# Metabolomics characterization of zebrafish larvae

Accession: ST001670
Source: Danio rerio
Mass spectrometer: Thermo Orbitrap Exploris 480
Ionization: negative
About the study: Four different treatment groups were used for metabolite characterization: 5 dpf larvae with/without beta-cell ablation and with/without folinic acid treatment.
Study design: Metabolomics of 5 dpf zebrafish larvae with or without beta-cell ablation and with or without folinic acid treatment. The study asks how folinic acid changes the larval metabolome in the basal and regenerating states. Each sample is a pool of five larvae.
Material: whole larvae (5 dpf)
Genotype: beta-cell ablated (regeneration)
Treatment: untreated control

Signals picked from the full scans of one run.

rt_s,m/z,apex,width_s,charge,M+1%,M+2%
173,375.143,1.1e5,3,-,-,-
173,333.174,9.8e4,3,-,-,-
173,162.023,9.1e4,6,-,-,-
173,180.034,8.4e4,3,-,-,-
173,741.902,7.5e4,3,-,-,-
173,289.636,7.4e4,3,-,-,-
173,670.336,7.4e4,3,-,-,-
173,526.258,7.3e4,3,-,-,-
173,228.034,6.8e4,5,-,-,-
173,561.331,5.6e5,3,1,27,-
173,537.331,4.6e5,4,1,27,-
173,586.314,4.2e5,3,1,38,-
173,643.289,4.1e5,3,1,30,-
173,600.329,3.5e5,3,1,31,-
173,493.245,3.4e5,5,1,44,-
173,599.320,3.2e5,4,-,-,-
173,459.098,3.1e5,3,-,-,-
173,564.329,2.7e5,4,1,30,-
173,540.331,2.7e5,4,-,-,-
173,193.100,2.6e5,5,-,-,-
173,563.347,2.6e5,4,-,-,-
173,446.139,2.6e5,3,-,-,-
173,571.289,2.6e5,4,-,-,-
173,607.349,2.5e5,4,1,47,-
173,632.347,2.4e5,3,1,38,-
173,487.082,2.3e5,3,1,24,-
173,352.154,2.2e5,4,-,-,-
173,356.098,2.1e5,4,-,-,-
173,597.304,1.9e5,3,-,-,-
173,578.346,1.9e5,3,-,-,-
173,554.346,1.8e5,3,-,-,-
173,595.289,1.8e5,3,-,-,-
173,407.218,1.7e5,3,-,-,-
173,348.157,1.7e5,4,-,-,-
173,475.165,1.7e5,4,-,-,-
173,535.315,1.6e5,3,-,-,-
173,432.678,1.6e5,3,-,-,-
173,522.284,1.5e5,4,-,-,-
173,459.141,1.5e5,3,-,-,-
173,276.629,1.4e5,3,-,-,-
173,566.346,1.4e5,4,-,-,-
173,344.156,1.3e5,4,2,44,-
173,591.317,1.3e5,4,1,36,-
173,306.056,1.3e5,3,-,-,-
173,177.040,1.3e5,4,-,-,-
173,443.092,1.2e5,3,-,-,-
173,441.213,1.2e5,3,-,-,-
173,327.233,1.1e5,4,-,-,-
173,299.621,1.1e5,3,-,-,-
173,602.302,1.0e5,5,-,-,-
173,277.122,1.0e5,3,-,-,-
173,580.361,1.0e5,3,-,-,-
173,500.278,9.6e4,3,-,-,-
173,212.039,9.2e4,3,-,-,-
173,206.046,8.8e4,4,-,-,-
173,476.278,7.9e4,3,-,-,-
173,377.218,7.7e4,5,-,-,-
173,379.999,7.4e4,4,-,-,-
173,543.245,7.3e4,4,-,-,-
173,538.314,7.1e4,3,-,-,-
173,215.050,6.7e4,5,-,-,-
173,313.119,5.5e4,3,-,-,-
173,373.093,5.4e4,3,-,-,-
173,670.372,5.1e4,3,-,-,-
173,240.038,5.1e4,4,-,-,-
174,104.025,3.2e5,83,-,-,-
174,611.379,2.1e5,5,1,36,-
174,250.014,1.6e5,3,-,-,-
174,480.239,1.5e5,7,2,58,-
174,415.264,8.1e4,4,-,-,-
174,745.386,6.8e4,3,-,-,-
174,866.362,5.8e4,3,-,-,-
175,79.030,4.7e5,5,-,-,-
175,467.231,1.1e5,6,2,55,-
175,158.082,1.1e5,16,-,-,-
175,605.333,1.1e5,8,-,-,-
175,606.335,7.4e4,6,-,-,-
175,95.025,3.4e5,75,-,-,-
175,386.146,2.9e5,5,-,-,-
175,481.246,2.6e5,7,2,61,-
175,96.970,2.4e5,4,-,-,-
175,117.046,2.2e5,45,-,-,-
175,124.002,1.4e5,41,-,-,-
175,257.049,1.4e5,15,-,-,-
175,720.897,9.5e4,5,2,108,-
175,197.032,9.4e4,47,-,-,-
175,77.015,6.6e4,27,-,-,-
175,468.238,6.0e4,3,-,-,-
176,362.101,3.4e5,6,1,18,32
176,172.098,2.0e5,14,-,-,-
176,127.001,1.4e5,33,-,-,-
176,280.086,8.4e4,12,-,-,-
176,216.023,5.8e4,27,-,-,-
177,134.061,2.1e5,10,-,-,-
177,343.206,1.5e5,5,-,-,-
177,786.529,1.2e5,18,-,-,-
177,200.129,1.2e5,16,-,-,-
177,357.109,7.9e4,6,-,-,-
177,230.071,6.0e4,10,-,-,-
177,282.010,5.6e4,10,-,-,-
177,106.986,4.9e4,24,-,-,-
178,278.090,1.6e5,18,-,-,-
178,214.028,8.8e4,10,-,-,-
178,184.036,5.6e4,13,-,-,-
178,744.518,3.4e5,17,1,44,-
178,246.038,1.3e5,12,-,-,-
178,321.046,7.7e4,11,-,-,-
178,180.055,5.6e4,6,-,-,-
179,332.045,4.8e5,10,1,14,-
179,170.021,4.7e5,20,-,-,-
179,861.549,2.6e5,23,-,-,-
179,848.544,1.1e5,18,-,-,-
179,302.034,7.1e4,11,-,-,-
179,270.008,6.8e4,12,-,-,-
179,174.947,5.2e4,19,-,-,-
179,269.212,4.8e4,14,-,-,-
180,141.020,3.5e5,7,-,-,-
180,485.069,4.8e4,47,-,-,-
180,87.045,2.6e5,12,-,-,-
180,181.122,1.1e5,15,-,-,-
181,100.934,1.3e5,35,-,-,-
181,117.929,1.2e5,34,-,-,-
182,273.128,4.0e5,22,-,-,-
182,144.923,9.7e4,33,-,-,-
182,352.982,4.9e4,11,-,-,-
182,117.056,3.1e5,6,-,-,-
183,85.030,4.9e5,4,-,-,-
183,224.060,2.2e5,17,-,-,-
183,248.005,1.1e5,35,-,-,-
183,159.066,6.5e4,24,-,-,-
184,286.003,7.5e4,18,-,-,-
184,274.131,6.5e4,15,-,-,-
184,277.156,2.2e5,6,1,15,-
184,284.934,1.1e5,22,-,-,-
184,202.091,6.5e4,8,-,-,-
184,89.015,5.0e4,21,-,-,-
185,202.066,6.1e4,10,-,-,-
186,294.046,5.6e4,17,-,-,-
187,172.958,1.7e5,3,-,-,-
187,232.925,8.8e4,3,-,-,-
187,371.044,6.5e4,28,-,-,-
187,236.953,6.1e4,20,-,-,-
189,862.558,2.1e5,30,-,-,-
189,305.052,7.8e4,27,-,-,-
189,173.082,7.1e4,30,-,-,-
189,87.009,5.0e5,26,1,5,-
189,141.019,4.0e5,12,-,-,-
189,165.041,1.1e5,14,-,-,-
189,302.945,7.2e4,28,-,-,-
189,229.029,6.6e4,20,-,-,-
190,313.079,1.9e5,15,1,27,20
190,164.035,1.4e5,26,-,-,-
193,170.997,3.3e5,19,-,-,-
193,97.030,2.5e5,30,-,-,-
193,308.062,1.2e5,26,-,-,-
193,165.023,1.0e5,35,-,-,-
193,274.039,6.4e4,17,-,-,-
193,325.311,5.0e4,11,-,-,-
194,85.030,4.6e5,10,-,-,-
194,280.997,3.9e5,17,-,-,-
194,119.017,5.3e4,71,-,-,-
194,79.030,2.9e5,14,-,-,-
194,160.935,1.1e5,32,-,-,-
194,137.986,7.7e4,40,-,-,-
194,284.992,5.7e4,16,-,-,-
196,117.056,5.0e5,17,-,-,-
196,315.003,8.9e4,19,-,-,-
197,194.906,1.4e5,27,-,-,-
198,126.965,4.6e5,145,-,-,-
198,371.026,6.7e4,28,-,-,-
198,190.055,1.5e5,46,-,-,-
198,179.038,1.0e5,37,-,-,-
198,832.607,8.4e4,34,-,-,-
199,313.024,2.3e5,18,1,13,-
199,320.956,1.1e5,29,-,-,-
199,96.977,1.0e5,18,-,-,-
199,228.945,8.6e4,20,-,-,-
199,846.622,6.3e4,22,-,-,-
200,318.940,5.5e4,29,-,-,-
200,99.009,3.2e5,19,-,-,-
200,863.564,1.6e5,21,1,42,17
200,335.099,6.1e4,25,-,-,-
200,137.044,5.8e4,21,-,-,-
201,85.030,4.8e5,41,-,-,-
201,298.042,1.2e5,32,-,-,-
201,421.081,1.0e5,32,-,-,-
201,403.070,6.6e4,33,-,-,-
201,232.925,5.7e4,10,-,-,-
201,833.609,5.6e4,22,-,-,-
201,395.047,5.5e4,14,-,-,-
201,776.553,5.2e4,27,-,-,-
201,171.028,4.9e4,32,-,-,-
202,199.025,2.2e5,34,-,-,-
202,106.041,2.4e5,28,-,-,-
202,105.038,7.9e4,34,-,-,-
203,280.031,2.2e5,33,-,-,-
204,788.545,3.3e5,23,1,46,-
204,218.039,1.5e5,43,-,-,-
204,775.550,1.2e5,17,-,-,-
204,321.083,9.2e4,28,-,-,-
204,830.610,8.0e4,25,-,-,-
204,122.073,6.1e4,30,-,-,-
204,87.009,2.5e5,8,-,-,-
204,150.020,5.7e4,10,-,-,-
204,323.019,5.0e4,21,-,-,-
206,348.076,1.1e5,21,-,-,-
206,352.013,9.8e4,14,-,-,-
206,248.060,5.6e4,23,-,-,-
207,132.047,2.7e5,17,-,-,-
208,88.004,3.8e5,45,-,-,-
208,104.025,2.2e5,5,-,-,-
209,92.928,1.7e5,3,-,-,-
209,152.940,4.9e4,7,-,-,-
210,609.331,4.0e5,17,1,33,16
210,311.296,1.7e5,16,1,25,-
210,566.346,1.6e5,12,1,29,-
210,626.346,1.3e5,15,1,41,-
210,580.362,1.0e5,18,1,32,-
210,227.202,7.3e4,5,-,-,-
210,102.957,5.0e4,11,-,-,-
211,563.347,3.5e5,16,1,37,-
211,155.866,1.2e5,12,-,-,-
211,470.130,8.0e4,14,-,-,-
211,438.104,6.4e4,12,-,-,-
211,211.061,5.5e5,56,-,-,-
211,135.895,3.9e5,34,-,-,-
211,141.019,3.6e5,26,-,-,-
211,129.019,2.1e5,45,-,-,-
211,166.018,1.8e5,29,-,-,-
211,214.028,1.1e5,11,-,-,-
211,255.016,4.9e4,22,-,-,-
212,191.020,5.3e5,33,-,-,-
212,220.986,3.4e5,30,-,-,-
212,132.900,1.9e5,18,-,-,-
212,137.892,1.5e5,19,-,-,-
212,268.023,1.1e5,18,-,-,-
212,210.077,7.1e4,20,-,-,-
213,117.019,1.2e5,32,-,-,-
213,132.954,1.2e5,36,-,-,-
213,196.029,6.5e4,8,-,-,-
213,79.030,4.5e5,14,-,-,-
213,256.013,8.5e4,33,-,-,-
214,94.925,3.6e5,5,-,-,-
214,254.015,2.5e5,28,-,-,-
214,97.030,2.1e5,22,-,-,-
214,215.129,2.1e5,41,-,-,-
214,293.055,1.8e5,21,-,-,-
214,221.030,1.5e5,27,-,-,-
214,315.075,8.3e4,14,-,-,-
214,222.968,4.8e4,26,-,-,-
215,130.957,3.2e5,16,-,-,-
215,167.837,1.2e5,13,-,-,-
215,332.059,9.0e4,23,-,-,-
215,261.137,5.1e4,14,-,-,-
215,606.311,4.9e4,7,-,-,-
216,202.066,6.8e4,15,-,-,-
216,295.052,6.2e4,21,-,-,-
216,250.996,5.5e4,34,-,-,-
217,94.925,4.3e5,13,-,-,-
217,582.334,6.4e4,11,-,-,-
217,258.054,3.5e5,15,1,12,45
217,222.983,1.3e5,27,-,-,-
218,524.278,4.8e5,20,1,35,-
218,558.313,4.4e5,10,1,30,-
218,372.304,4.3e5,18,1,28,38
218,269.007,2.5e5,31,-,-,-
218,822.578,2.2e5,24,1,48,-
218,201.004,2.1e5,55,-,-,-
218,218.970,1.6e5,17,-,-,-
218,169.834,1.5e5,14,-,-,-
218,860.500,1.4e5,14,1,58,51
218,192.067,1.1e5,5,-,-,-
218,342.109,1.0e5,37,-,-,-
218,171.832,9.3e4,12,-,-,-
218,236.981,8.9e4,13,-,-,-
218,174.982,8.3e4,81,-,-,-
218,177.023,7.2e4,5,-,-,-
218,279.057,6.6e4,5,-,-,-
218,176.859,6.5e4,25,-,-,-
218,224.082,6.5e4,9,-,-,-
218,139.004,6.1e4,40,-,-,-
218,275.036,6.1e4,14,-,-,-
218,179.860,5.6e4,26,-,-,-
218,279.039,5.5e4,12,-,-,-
219,116.929,5.3e5,17,-,-,-
219,241.030,2.1e5,31,-,-,-
219,100.934,1.4e5,8,-,-,-
219,555.305,1.3e5,14,-,-,-
219,234.063,1.0e5,26,-,-,-
219,271.004,8.6e4,19,-,-,-
219,96.922,7.9e4,28,-,-,-
219,132.946,6.9e4,26,-,-,-
219,224.999,6.7e4,30,-,-,-
219,95.014,6.6e4,72,-,-,-
219,286.912,5.7e4,7,-,-,-
219,217.029,5.4e4,27,-,-,-
219,587.349,5.3e4,7,-,-,-
219,782.477,5.0e4,14,1,57,-
220,576.286,1.7e5,16,1,31,-
220,132.868,1.4e5,25,-,-,-
220,464.315,1.2e5,10,-,-,-
220,210.932,1.2e5,18,-,-,-
220,134.865,9.4e4,24,-,-,-
220,314.066,7.3e4,27,-,-,-
220,526.293,5.3e4,16,-,-,-
221,136.863,5.0e4,22,-,-,-
222,591.378,5.9e4,8,-,-,-
223,584.349,4.2e5,10,1,27,24
224,436.283,5.2e5,11,1,26,-
224,554.302,4.4e5,16,-,-,-
224,185.004,1.6e5,31,-,-,-
224,94.991,7.2e4,14,-,-,-
224,277.007,7.2e4,25,-,-,-
224,565.362,2.1e5,10,-,-,-
224,178.859,9.5e4,22,-,-,-
224,542.302,5.1e4,12,-,-,-
224,578.282,4.8e4,12,-,-,-
225,582.377,7.8e4,7,-,-,-
225,572.349,7.4e4,10,1,47,-
225,99.926,5.4e4,10,-,-,-
226,183.007,3.9e5,24,1,9,-
226,79.030,3.3e5,3,-,-,-
226,70.946,1.3e5,13,-,-,-
226,140.976,1.1e5,11,-,-,-
226,824.578,9.2e4,22,-,-,-
226,568.362,7.0e4,9,-,-,-
226,108.902,6.0e4,28,-,-,-
226,87.973,5.6e4,8,-,-,-
226,504.309,4.9e4,11,-,-,-
226,544.318,3.5e5,8,1,32,-
226,158.939,1.9e5,12,-,-,-
226,177.860,1.2e5,21,-,-,-
226,182.054,1.1e5,36,-,-,-
227,82.972,1.3e5,16,-,-,-
227,142.973,1.3e5,11,-,-,-
227,612.380,9.5e4,12,-,-,-
227,193.979,7.7e4,10,-,-,-
227,197.973,5.9e4,12,-,-,-
228,208.935,2.7e5,18,-,-,-
228,80.975,2.5e5,19,-,-,-
228,358.017,1.6e5,25,-,-,-
228,72.943,1.4e5,12,-,-,-
228,541.333,6.4e4,10,-,-,-
228,554.345,2.5e5,12,-,-,-
228,116.024,1.5e5,7,-,-,-
228,546.316,1.2e5,12,-,-,-
228,659.057,9.4e4,16,1,46,-
228,220.971,5.8e4,14,-,-,-
229,528.286,1.2e5,14,-,-,-
229,195.976,1.1e5,10,-,-,-
229,837.505,5.5e4,9,-,-,-
230,286.003,5.9e4,14,-,-,-
230,173.004,2.7e5,39,-,-,-
230,555.350,8.8e4,10,-,-,-
230,838.513,5.8e4,15,-,-,-
230,566.367,5.8e4,11,-,-,-
231,180.860,1.3e5,25,-,-,-
231,279.004,6.1e4,15,-,-,-
231,202.066,5.5e4,11,-,-,-
232,92.928,5.6e5,7,-,-,-
232,233.030,3.8e5,42,1,13,-
232,540.331,2.0e5,12,-,-,-
232,254.045,1.3e5,3,-,-,-
232,277.060,1.3e5,18,-,-,-
232,174.861,9.2e4,22,-,-,-
232,516.286,8.8e4,8,-,-,-
232,588.261,7.0e4,10,-,-,-
232,202.091,6.9e4,5,-,-,-
232,291.018,6.6e4,13,-,-,-
232,274.023,6.3e4,27,-,-,-
232,302.034,5.7e4,11,-,-,-
232,153.004,5.7e4,15,-,-,-
232,478.294,5.4e5,10,1,30,-
232,808.492,5.0e5,24,-,-,-
232,506.325,4.2e5,7,1,33,-
232,223.002,2.0e5,37,-,-,-
232,194.906,2.0e5,19,-,-,-
232,204.023,1.4e5,39,-,-,-
232,183.056,1.2e5,16,-,-,-
232,221.081,1.2e5,25,-,-,-
232,328.045,1.2e5,18,-,-,-
232,343.072,1.1e5,10,1,39,-
232,586.366,1.0e5,8,-,-,-
232,300.040,9.0e4,10,-,-,-
232,498.263,6.2e4,17,-,-,-
232,289.087,6.1e4,22,-,-,-
232,182.862,5.6e4,17,-,-,-
232,195.044,5.1e4,10,-,-,-
232,274.131,4.9e4,18,-,-,-
234,88.004,3.1e5,4,-,-,-
234,332.045,2.8e5,12,-,-,-
234,516.323,1.1e5,7,1,39,-
234,461.114,7.4e4,15,-,-,-
234,176.028,6.1e4,42,-,-,-
234,492.310,5.7e4,5,-,-,-
234,157.014,5.5e4,25,-,-,-
234,124.991,5.0e5,6,-,-,-
234,199.011,1.9e5,17,-,-,-
234,289.068,1.2e5,31,-,-,-
234,259.057,7.4e4,5,-,-,-
